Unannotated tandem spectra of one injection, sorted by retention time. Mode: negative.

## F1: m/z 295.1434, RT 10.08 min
43.0012 <333> 59.0161 <999> 76.9740 <333> 78.9131 <333> 80.9181 <666> 84.0436 <333> 87.0053 <333> 94.9794 <333> 96.9605 <666> 115.0427 <666> 119.0180 <333> 126.0533 <666> 153.0325 <333> 170.8795 <333> 176.9244 <666> 184.0168 <333> 188.9409 <666> 193.0895 <333> 195.0688 <333> 214.8849 <666> 220.8838 <333> 222.1471 <666> 223.0403 <333> 223.1473 <333> 230.9843 <333> 232.8977 <666> 234.9201 <333> 254.9880 <666>

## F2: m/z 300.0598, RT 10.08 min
42.0008 <250> 42.9994 <500> 59.0172 <214> 60.0168 <214> 61.9869 <749> 78.9618 <250> 82.0293 <214> 83.0506 <250> 87.0262 <214> 91.0183 <214> 124.0059 <500> 125.1037 <250> 132.9745 <214> 135.0192 <214> 140.0722 <214> 143.9052 <214> 149.0636 <214> 152.0449 <214> 159.9853 <250> 186.0047 <250> 215.9162 <250> 220.1388 <250> 224.0341 <500> 233.9347 <250> 238.1448 <250> 267.9463 <250> 281.8978 <999> 283.9922 <250>

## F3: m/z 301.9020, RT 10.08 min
42.0035 <400> 43.0021 <200> 44.9968 <171> 59.0150 <400> 61.9869 <999> 66.0146 <171> 78.9193 <599> 84.0629 <171> 86.0275 <171> 108.0455 <171> 118.0328 <171> 119.9458 <171> 124.0106 <171> 127.0271 <171> 130.0238 <171> 136.0041 <171> 137.9448 <171> 139.0164 <171> 139.9974 <200> 201.9789 <171> 206.0455 <171> 224.1498 <200> 242.2305 <200> 254.9611 <200> 255.9741 <200> 259.9170 <200> 283.9614 <200> 300.1393 <200>

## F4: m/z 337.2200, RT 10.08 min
42.9994 <266> 44.9978 <31> 59.0150 <180> 59.9830 <31> 61.9913 <72> 94.9863 <36> 96.0094 <31> 96.9577 <72> 99.0221 <36> 119.0426 <31> 122.9783 <36> 124.0043 <31> 125.0094 <31> 127.0778 <31> 129.0546 <31> 147.0118 <31> 150.0174 <31> 223.1872 <31> 229.0916 <31> 230.9352 <31> 232.8655 <31> 236.8929 <36> 254.9902 <36> 258.9189 <326> 260.9149 <36> 274.8778 <999> 275.8806 <72> 318.8875 <676>

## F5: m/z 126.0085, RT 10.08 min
41.9999 <999> 45.9960 <333> 61.9925 <333> 65.9986 <333> 68.9980 <285> 79.9565 <285> 81.9556 <666> 95.9517 <285>

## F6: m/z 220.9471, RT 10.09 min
41.0158 <285> 41.9981 <285> 43.0003 <666> 59.0140 <999> 61.9858 <285> 72.9711 <285> 74.9921 <285> 79.9540 <285> 80.9650 <285> 82.0637 <285> 85.0282 <285> 92.9322 <285> 94.0723 <285> 98.9425 <333> 99.0823 <285> 106.9834 <285> 111.9439 <285> 114.9630 <666> 115.9218 <285> 120.0183 <285> 121.0320 <285> 125.9352 <285> 136.9203 <333> 149.0106 <666> 159.0005 <333> 178.9867 <333> 203.0250 <666> 206.1264 <333>

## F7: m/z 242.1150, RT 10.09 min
45.9988 <428> 59.0162 <428> 61.9936 <999> 72.9963 <428> 79.9628 <500> 83.0520 <428> 84.0501 <428> 94.9316 <428> 96.9578 <500> 99.0082 <428> 100.0513 <428> 101.9324 <428> 112.0048 <428> 113.0827 <428> 124.0092 <428> 126.0582 <500> 138.9752 <428> 150.0537 <428> 157.9991 <428> 161.0288 <428> 178.1042 <428> 183.9941 <428> 185.0115 <428> 188.9102 <428> 196.0457 <428> 197.9530 <428> 199.8994 <428> 226.0286 <999>

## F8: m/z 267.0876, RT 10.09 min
45.9931 <285> 59.0129 <999> 76.9704 <285> 79.9666 <285> 80.9220 <285> 81.9937 <285> 82.9765 <285> 84.0514 <285> 87.0473 <285> 93.0203 <285> 94.9809 <285> 96.9592 <285> 98.9495 <333> 109.0383 <285> 111.0076 <285> 114.0277 <285> 115.0805 <285> 119.0197 <285> 122.9784 <666> 124.0092 <333> 127.0225 <285> 132.0638 <285> 135.0292 <666> 139.0000 <285> 141.1305 <285> 147.0103 <285> 148.0430 <285> 204.9035 <999>

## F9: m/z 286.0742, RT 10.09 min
57.0348 <285> 59.0140 <999> 60.0136 <333> 61.9892 <333> 62.9823 <285> 79.9565 <285> 80.9738 <285> 82.0332 <285> 83.0507 <285> 94.9809 <285> 95.9503 <285> 96.9564 <285> 99.0040 <285> 100.0414 <285> 106.0349 <285> 113.0334 <285> 114.0967 <285> 121.0196 <285> 124.0092 <666> 135.0423 <285> 143.0822 <285> 154.0828 <285> 166.0100 <333> 182.9776 <285> 184.9981 <285> 186.0413 <285> 196.1598 <285> 226.1617 <333>

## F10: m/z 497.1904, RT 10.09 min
60.9941 <150> 61.9903 <150> 83.0149 <128> 121.9877 <128> 146.9592 <128> 171.9874 <128> 172.9932 <128> 177.0386 <128> 183.0118 <128> 184.0113 <128> 187.0990 <128> 188.9914 <128> 193.0155 <128> 197.0229 <128> 198.9548 <128> 204.0274 <128> 208.9872 <128> 220.9279 <128> 225.0620 <128> 232.9258 <128> 238.0431 <128> 295.1381 <128> 311.1607 <999> 311.2946 <128> 318.8979 <128> 336.8639 <128> 396.8621 <150> 418.8495 <150>

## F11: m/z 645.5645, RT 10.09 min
61.9869 <856> 88.9854 <856> 146.9643 <856> 280.9057 <856> 285.1589 <856> 288.0638 <856> 342.1748 <856> 389.3060 <856> 402.8729 <856> 417.2088 <856> 422.8799 <856> 424.1900 <856> 441.8844 <856> 445.9794 <856> 446.8880 <856> 453.3069 <856> 460.1333 <856> 466.8619 <856> 467.0563 <856> 471.8702 <856> 475.1545 <856> 496.3696 <856> 497.1746 <856> 498.8148 <999> 502.9411 <856> 524.7965 <999> 609.7979 <999> 609.9228 <999>

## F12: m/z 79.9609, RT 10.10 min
63.9641 <250> 79.9578 <999>

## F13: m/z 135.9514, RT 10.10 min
40.0086 <214> 41.9981 <500> 65.0137 <214> 66.0146 <500> 77.9660 <250> 79.9528 <250> 93.0027 <214> 95.9503 <214> 105.9626 <214> 109.9382 <999> 118.0314 <250>

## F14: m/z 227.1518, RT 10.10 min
41.9990 <999> 44.9988 <285> 57.0358 <333> 58.0314 <285> 59.0108 <999> 60.9930 <333> 61.9892 <333> 68.9992 <666> 76.9901 <285> 79.9578 <285> 81.0383 <285> 83.0507 <666> 84.0553 <285> 85.0528 <285> 87.0552 <285> 92.9254 <285> 96.0480 <285> 96.9592 <333> 97.0672 <285> 100.9868 <285> 111.0195 <285> 112.0391 <285> 119.0105 <285> 122.0359 <285> 124.0045 <285> 125.0740 <285> 148.9643 <333> 163.0700 <333>

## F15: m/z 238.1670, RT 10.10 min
41.9981 <250> 61.9869 <999> 66.0181 <214> 76.9691 <214> 78.9582 <214> 89.0424 <214> 94.9768 <214> 96.9661 <214> 99.9276 <214> 108.0165 <214> 111.0298 <214> 112.9766 <214> 116.9240 <214> 120.0445 <214> 124.0123 <214> 125.0693 <214> 127.0241 <214> 129.1042 <214> 132.0477 <214> 136.0222 <214> 138.0159 <250> 151.0763 <214> 154.0130 <250> 154.9597 <214> 175.9576 <214> 223.1434 <214>

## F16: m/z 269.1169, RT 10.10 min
41.9990 <428> 59.0129 <500> 61.9892 <999> 72.9951 <428> 79.0231 <428> 81.0408 <428> 83.0533 <500> 84.9984 <428> 94.9795 <500> 111.0491 <428> 121.9505 <428> 122.9769 <428> 127.0764 <428> 129.0899 <428> 137.0255 <428> 140.9920 <428> 155.1102 <428> 155.9900 <428> 160.0619 <428> 161.8341 <428> 165.9340 <428> 166.0535 <428> 167.0945 <428> 169.0311 <428> 171.1039 <428> 176.9283 <500> 180.0317 <428> 184.0170 <500>

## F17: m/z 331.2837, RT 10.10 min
43.0003 <134> 61.9847 <313> 76.9691 <157> 83.0469 <134> 108.0428 <134> 112.9557 <134> 123.0221 <134> 127.0463 <134> 135.0276 <134> 137.0584 <134> 139.0530 <134> 158.0203 <134> 161.0074 <134> 165.0554 <134> 184.0113 <134> 188.9914 <134> 192.9745 <134> 202.0350 <134> 210.0429 <134> 214.9099 <157> 220.1495 <134> 221.1661 <134> 232.9108 <157> 236.0957 <157> 240.9094 <313> 258.9214 <906> 269.2225 <157> 313.2465 <999>

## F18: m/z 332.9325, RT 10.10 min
43.0022 <49> 59.0162 <49> 61.9892 <146> 96.9550 <97> 115.0398 <49> 116.9286 <42> 119.0228 <42> 121.9443 <42> 122.9784 <42> 128.0334 <42> 129.0515 <42> 138.9304 <42> 159.0005 <49> 200.9638 <42> 211.1400 <42> 214.9099 <42> 216.9025 <42> 232.9237 <97> 234.9204 <146> 248.9632 <49> 258.9169 <999> 260.9220 <243> 269.0703 <49> 276.9089 <49> 296.8668 <97> 313.2565 <97> 315.1995 <49> 331.2339 <49>

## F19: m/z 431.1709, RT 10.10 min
41.9981 <171> 59.0140 <999> 61.9914 <200> 96.9550 <200> 124.0092 <599> 149.0072 <200> 158.9934 <171> 160.0797 <171> 160.8986 <171> 166.0661 <171> 221.1536 <200> 225.1569 <200> 257.9297 <171> 262.9690 <171> 267.1329 <171> 275.9392 <171> 279.9173 <171> 282.9349 <200> 291.0553 <171> 293.1352 <171> 301.1216 <171> 307.2022 <171> 311.1855 <200> 331.2620 <400> 333.2344 <400> 351.2361 <400> 369.2576 <200> 412.8058 <200>

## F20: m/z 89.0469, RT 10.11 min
41.0022 <666> 41.9980 <285> 43.0224 <999> 57.9864 <333> 58.9945 <333> 59.9667 <333> 71.0108 <285> 73.0130 <999> 74.9907 <285>

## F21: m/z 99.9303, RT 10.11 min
41.9980 <999> 76.9628 <428>

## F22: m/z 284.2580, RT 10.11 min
41.9962 <428> 43.0030 <428> 61.9913 <999> 73.0250 <428> 80.9168 <428> 82.9699 <428> 85.0281 <428> 91.0223 <428> 96.9576 <428> 99.0444 <428> 100.0820 <428> 109.0411 <428> 113.0736 <428> 120.0197 <428> 124.0058 <428> 128.1032 <428> 129.0992 <428> 136.0024 <500> 138.9667 <428> 142.9928 <428> 145.9946 <428> 148.9589 <428> 151.0501 <428> 161.0464 <500> 166.9835 <500> 182.0091 <500> 223.9730 <500> 224.0845 <500>

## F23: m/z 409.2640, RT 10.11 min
59.0128 <360> 60.9940 <120> 61.9990 <120> 68.9967 <120> 73.0346 <103> 80.9181 <240> 84.0203 <103> 96.9521 <120> 101.0050 <103> 111.0815 <103> 112.9361 <103> 124.0090 <120> 152.9907 <120> 187.0525 <120> 221.0425 <120> 235.0967 <120> 284.2692 <240> 297.1545 <103> 301.0212 <103> 304.9300 <103> 309.1753 <103> 311.1503 <120> 311.7133 <103> 325.1869 <999> 327.1538 <120> 378.9386 <120> 391.0375 <120> 391.2293 <360>

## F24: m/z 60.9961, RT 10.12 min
42.0035 <56> 42.8695 <48> 43.0012 <224> 45.0015 <48> 60.9940 <999>

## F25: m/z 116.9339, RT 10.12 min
43.0224 <12> 59.0118 <14> 59.9699 <14> 60.9907 <27> 65.0113 <12> 72.9686 <12> 75.0078 <12> 75.9638 <41> 76.9702 <146> 99.9246 <999> 116.9299 <41>

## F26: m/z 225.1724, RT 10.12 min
41.9990 <55> 58.0292 <23> 59.0150 <82> 61.9835 <27> 67.0300 <23> 70.0313 <23> 78.9206 <23> 79.9514 <27> 80.9206 <23> 81.0357 <192> 82.0687 <55> 83.0480 <999> 85.0540 <23> 87.0079 <23> 90.0382 <23> 94.9794 <23> 96.0479 <23> 96.9895 <23> 99.0500 <23> 99.9275 <27> 108.0426 <55> 109.0660 <27> 118.0358 <27> 125.0754 <27> 149.0070 <55> 166.1238 <27> 207.1503 <109> 225.1734 <55>

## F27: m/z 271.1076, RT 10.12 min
44.9987 <428> 58.0345 <428> 59.0172 <500> 61.9891 <428> 73.0334 <428> 76.9678 <428> 79.9564 <999> 80.9206 <428> 82.9751 <428> 84.0513 <428> 87.0157 <428> 95.9790 <428> 96.9604 <999> 106.9818 <428> 113.0213 <428> 114.0980 <428> 114.9402 <500> 124.0058 <500> 126.9052 <999> 149.0052 <500> 154.9437 <999> 163.0230 <500> 175.0414 <500> 188.9389 <500> 200.0382 <500> 225.0132 <500> 234.8683 <999> 252.8583 <500>

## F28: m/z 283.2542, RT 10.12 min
59.0139 <999> 61.9902 <666> 69.0037 <285> 80.9181 <285> 83.0506 <333> 85.0242 <333> 90.9875 <285> 96.0066 <285> 96.9632 <285> 100.9302 <285> 124.0121 <285> 126.0407 <285> 128.1112 <285> 138.0207 <285> 139.8943 <285> 140.1304 <285> 149.9932 <285> 152.0691 <285> 154.9472 <285> 156.0582 <285> 163.0625 <333> 166.0641 <285> 168.1076 <285> 171.9834 <285> 178.9733 <285> 183.0134 <333> 219.1390 <666> 265.2455 <333>

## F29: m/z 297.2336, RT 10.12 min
59.0128 <362> 61.9902 <155> 71.0534 <155> 77.9659 <155> 80.9181 <181> 83.0480 <155> 94.9780 <155> 96.0810 <155> 119.0134 <181> 122.9798 <542> 124.0027 <155> 134.0201 <181> 134.9751 <155> 135.9450 <155> 136.9760 <155> 145.0284 <155> 149.0190 <181> 183.0134 <999> 184.0186 <181> 195.1609 <181> 198.0318 <181> 217.0740 <155> 226.0452 <181> 233.1507 <181> 260.9261 <181> 264.9801 <542> 281.0136 <542> 283.2584 <904>

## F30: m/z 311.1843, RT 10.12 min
42.0008 <60> 58.0324 <60> 59.0161 <70> 61.9880 <60> 65.9985 <60> 72.9962 <60> 83.0532 <60> 84.0087 <60> 85.0294 <70> 93.0323 <60> 94.9766 <60> 96.0052 <60> 100.0778 <60> 111.0208 <60> 114.0890 <60> 119.0456 <60> 149.0087 <70> 170.0006 <140> 183.0134 <999> 184.0243 <210> 191.1610 <60> 195.1492 <60> 197.0245 <140> 198.1663 <70> 274.8753 <349> 283.2489 <70> 292.8798 <70> 297.1521 <279>

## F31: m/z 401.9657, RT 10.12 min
59.0118 <999> 61.9935 <999> 83.0480 <500> 110.0589 <428> 116.9284 <500> 119.9458 <428> 124.0152 <999> 141.0735 <428> 146.9692 <428> 149.0361 <428> 167.1179 <428> 201.0352 <428> 218.9976 <500> 238.9847 <428> 251.0470 <428> 254.9834 <500> 258.9165 <428> 276.0322 <428> 288.0585 <428> 288.1826 <428> 292.9615 <428> 307.9238 <428> 311.1751 <500> 312.9377 <428> 314.1047 <428> 316.8879 <428> 321.8504 <428> 338.9895 <428>

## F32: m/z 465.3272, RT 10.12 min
59.9678 <856> 60.9929 <999> 78.9605 <856> 79.9539 <856> 95.0520 <856> 125.0345 <856> 127.0334 <856> 127.9744 <856> 146.9590 <856> 182.0015 <856> 183.9652 <856> 187.0795 <999> 199.0694 <856> 213.0512 <856> 225.0321 <856> 250.0438 <856> 282.0204 <856> 282.9061 <856> 291.1124 <856> 297.1472 <856> 300.0637 <856> 320.1081 <856> 320.8830 <856> 321.1549 <856> 323.1627 <856> 340.2040 <999> 362.9061 <999> 403.0387 <999>

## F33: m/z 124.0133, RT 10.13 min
45.9949 <85> 61.9891 <999> 77.9635 <10> 79.9577 <595> 80.9573 <10>

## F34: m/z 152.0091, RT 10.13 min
41.9999 <214> 45.9911 <214> 52.0197 <214> 54.0387 <214> 60.0178 <214> 61.9902 <749> 64.0079 <214> 66.0043 <214> 77.0393 <214> 77.9672 <214> 79.9564 <999> 106.9774 <250> 108.0543 <214> 109.0235 <214> 111.0223 <214> 116.9345 <214> 122.0388 <214> 123.0266 <214>

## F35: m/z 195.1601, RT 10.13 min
59.0128 <97> 59.9678 <97> 60.9951 <97> 66.0111 <97> 67.0093 <97> 76.9690 <341> 79.9589 <97> 94.9862 <114> 96.9549 <97> 98.0219 <227> 99.9233 <97> 109.1086 <97> 114.9251 <227> 116.9284 <227> 124.0011 <97> 130.9903 <97> 135.0502 <97> 136.0516 <97> 136.9349 <97> 151.0882 <97> 158.9152 <455> 159.8911 <999> 165.0858 <97> 176.8925 <904> 177.8977 <97> 179.0391 <114>

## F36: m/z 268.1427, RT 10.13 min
61.9880 <999> 70.0290 <428> 78.9193 <428> 80.9611 <428> 82.0649 <428> 87.0118 <428> 97.0712 <428> 106.0406 <428> 108.0178 <428> 111.0800 <428> 122.0465 <428> 124.0090 <500> 125.0660 <500> 126.0186 <428> 136.0352 <428> 142.1321 <428> 148.0410 <428> 148.9967 <428> 168.1441 <428> 169.0967 <428> 178.0476 <428> 182.0471 <428> 183.0001 <428> 188.1092 <428> 209.9713 <428> 223.0675 <428>

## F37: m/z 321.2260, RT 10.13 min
61.9880 <250> 71.0144 <214> 78.9181 <500> 79.9552 <214> 83.0532 <214> 87.0420 <214> 92.0455 <214> 94.9780 <500> 96.9590 <999> 113.0586 <214> 119.0165 <250> 122.9752 <214> 129.0498 <250> 133.9908 <214> 137.0747 <214> 137.9926 <214> 139.0396 <500> 143.0887 <214> 157.0500 <750> 178.9883 <250> 217.0099 <250> 225.1608 <250> 236.8885 <250> 254.8959 <250> 258.9143 <250> 259.0613 <250> 293.2238 <250> 302.8918 <500>

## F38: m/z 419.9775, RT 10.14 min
59.0139 <46> 61.9902 <53> 79.9577 <107> 80.9143 <53> 122.9736 <53> 124.0074 <999> 170.0629 <46> 177.8995 <46> 183.0191 <53> 184.0301 <46> 220.9088 <53> 258.9301 <53> 286.0966 <46> 295.9276 <46> 308.8641 <46> 313.9055 <46> 316.8704 <53> 317.8918 <46> 318.8798 <46> 319.8819 <46> 320.8931 <53> 321.8857 <46> 325.1793 <671> 325.3187 <46> 340.8187 <53> 341.8832 <53> 343.9026 <107> 383.8457 <53>

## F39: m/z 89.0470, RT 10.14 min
41.0058 <333> 43.0196 <333> 45.9930 <285> 57.9885 <666> 59.9689 <285> 73.0142 <999>

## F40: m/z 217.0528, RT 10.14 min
41.0049 <428> 41.9980 <428> 42.9984 <428> 59.0139 <999> 61.9891 <500> 62.9632 <500> 76.9739 <428> 78.9168 <428> 79.9539 <500> 80.9636 <428> 81.9605 <428> 85.0061 <428> 93.0351 <999> 94.9794 <428> 96.9604 <500> 98.9605 <500> 103.0262 <428> 110.0383 <428> 111.0800 <428> 115.9261 <428> 116.9269 <428> 127.0208 <428> 136.0171 <428> 137.0796 <428> 145.0301 <428> 147.0305 <428> 154.0337 <428> 156.9144 <500>

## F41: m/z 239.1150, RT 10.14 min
42.0008 <32> 43.0012 <32> 45.9940 <27> 57.0315 <27> 59.0128 <32> 59.9689 <64> 61.9902 <27> 74.9883 <417> 81.0331 <32> 83.0532 <64> 91.0197 <128> 94.9835 <32> 96.9604 <96> 98.9577 <27> 99.9275 <27> 101.0615 <27> 107.0632 <32> 111.0786 <27> 119.0395 <27> 126.8941 <32> 138.9402 <32> 149.0173 <209> 151.0864 <32> 176.8925 <32> 206.9986 <128> 207.1483 <32> 221.0362 <32> 223.0255 <999>

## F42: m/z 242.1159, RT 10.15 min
41.9980 <333> 44.0162 <285> 45.9930 <285> 61.9880 <999> 69.0364 <285> 79.9539 <333> 81.0458 <285> 82.0381 <285> 84.0435 <285> 85.0294 <285> 85.9975 <285> 91.0197 <333> 94.9780 <285> 96.0589 <285> 96.9632 <285> 99.0500 <285> 111.0030 <285> 116.0184 <285> 124.0043 <333> 125.0377 <285> 126.0565 <285> 126.9875 <285> 139.0296 <285> 143.1072 <285> 144.0872 <285> 223.0360 <666> 223.9646 <333> 226.0220 <666>

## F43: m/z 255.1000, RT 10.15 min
41.9980 <999> 43.0021 <21> 59.0128 <25> 61.9891 <25> 69.0329 <21> 78.9131 <21> 79.9652 <25> 80.9143 <98> 85.0281 <21> 95.9501 <21> 96.9521 <25> 98.9577 <21> 119.0502 <25> 135.0617 <21> 139.0280 <21> 143.0920 <21> 145.9556 <21> 153.0342 <21> 154.9525 <25> 167.1088 <21> 176.9337 <21> 178.9827 <21> 180.0333 <21> 181.0284 <21> 183.0191 <21> 184.0110 <25> 218.8874 <25> 237.2218 <49>

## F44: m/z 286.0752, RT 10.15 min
59.0139 <999> 60.0167 <428> 61.9924 <999> 73.0311 <428> 78.9593 <428> 79.9577 <428> 80.9611 <428> 94.0313 <428> 96.9770 <500> 98.0261 <428> 99.9204 <428> 107.9856 <428> 112.0106 <428> 113.0676 <428> 124.0074 <999> 127.0714 <428> 146.9675 <428> 160.0404 <428> 166.0152 <428> 183.0971 <428> 197.9666 <428> 199.9965 <428> 200.9854 <428> 205.9990 <428> 212.0576 <428> 213.0225 <428> 226.1614 <999> 265.1517 <500>

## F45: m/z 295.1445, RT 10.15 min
41.9962 <428> 59.0161 <999> 60.9929 <500> 71.0499 <428> 72.0484 <428> 73.0118 <428> 80.0268 <428> 80.9181 <428> 82.0636 <428> 84.0422 <428> 87.0092 <428> 97.0296 <428> 98.9605 <428> 112.0389 <428> 115.0351 <428> 117.0485 <428> 119.0149 <500> 122.9814 <428> 124.0105 <500> 125.0236 <428> 176.9281 <500> 188.9409 <999> 196.9891 <500> 214.8849 <999> 223.1662 <999> 230.9885 <500> 233.1164 <500> 248.9672 <500>

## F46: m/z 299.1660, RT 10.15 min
41.9944 <116> 43.0012 <116> 59.0161 <136> 59.9667 <116> 61.9924 <136> 72.9926 <116> 91.0197 <116> 96.9743 <116> 100.0792 <116> 111.9958 <116> 112.9825 <116> 114.0965 <116> 119.0349 <407> 122.9798 <116> 124.0058 <116> 125.0346 <116> 127.0160 <116> 158.9932 <136> 184.0186 <136> 195.1590 <136> 214.9158 <543> 221.1533 <136> 223.0276 <854> 232.9190 <136> 262.8843 <136> 266.9649 <136> 280.9005 <999> 282.9936 <407>

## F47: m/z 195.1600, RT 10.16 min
41.9962 <45> 53.0362 <45> 59.0150 <45> 59.9656 <45> 60.9918 <52> 64.0191 <45> 68.9979 <45> 73.0286 <45> 75.0102 <157> 76.9715 <104> 78.9156 <45> 79.9551 <45> 82.0330 <52> 94.9780 <157> 96.9646 <52> 99.9246 <157> 108.0221 <104> 114.9281 <104> 115.9200 <52> 116.9284 <209> 130.9918 <52> 132.8707 <104> 136.9365 <104> 149.0241 <52> 158.9187 <209> 159.8928 <544> 176.8944 <999> 177.0009 <52>

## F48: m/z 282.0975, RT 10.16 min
42.0026 <333> 43.0012 <666> 45.9930 <285> 59.0128 <285> 61.9902 <666> 78.9193 <285> 79.9526 <285> 92.9930 <285> 96.0107 <285> 107.0385 <285> 112.0463 <285> 122.9704 <285> 124.0074 <666> 125.0219 <285> 125.9287 <285> 127.1094 <285> 135.0322 <285> 136.0089 <333> 137.9678 <285> 141.0585 <285> 150.0397 <999> 177.0121 <333> 178.9714 <333> 180.9092 <285> 181.0888 <285> 182.0489 <333> 225.0574 <333> 238.0015 <666>

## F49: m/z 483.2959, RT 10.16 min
59.0193 <333> 61.9868 <333> 79.9551 <285> 83.0480 <285> 111.0178 <285> 112.0136 <285> 113.0228 <285> 146.9692 <666> 152.9942 <333> 245.0359 <333> 254.9901 <285> 255.2325 <999> 258.9210 <666> 311.1776 <333> 318.8822 <333> 331.1131 <285> 337.1781 <285> 339.1938 <666> 340.2169 <333> 360.9651 <285> 362.8927 <285> 363.0854 <285> 364.8710 <285> 368.9708 <285> 377.1953 <285> 446.8456 <333> 464.8501 <333> 465.8626 <333>

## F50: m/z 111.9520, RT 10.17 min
69.0096 <56> 79.9576 <999>

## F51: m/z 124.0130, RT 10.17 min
45.9940 <16> 61.9891 <734> 79.9564 <999> 80.9547 <16> 124.0105 <16>

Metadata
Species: Haliotis discus hannai
Mass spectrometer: ABI Sciex 5600 TripleTOF
Study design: Juvenile Pacific abalone were acclimated at 10 °C or 30 °C for 62 days, then exposed to acute 31 °C heat stress. Hepatopancreas metabolomes were compared before and after heat exposure to study metabolic adaptation to heat.
This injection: treatment: 31 °C acute heat for 3 hours; method: negative ion mode, HILIC; material: hepatopancreas; acclimation: 30 °C for 62 days; chromatography: HILIC; Acquity UPLC BEH Amide (100 x 2.1mm, 1.7µm)
Title: Metabolomics Adaptation of Juvenile Pacific Abalone Haliotis discus hannai to Heat Stress
Repository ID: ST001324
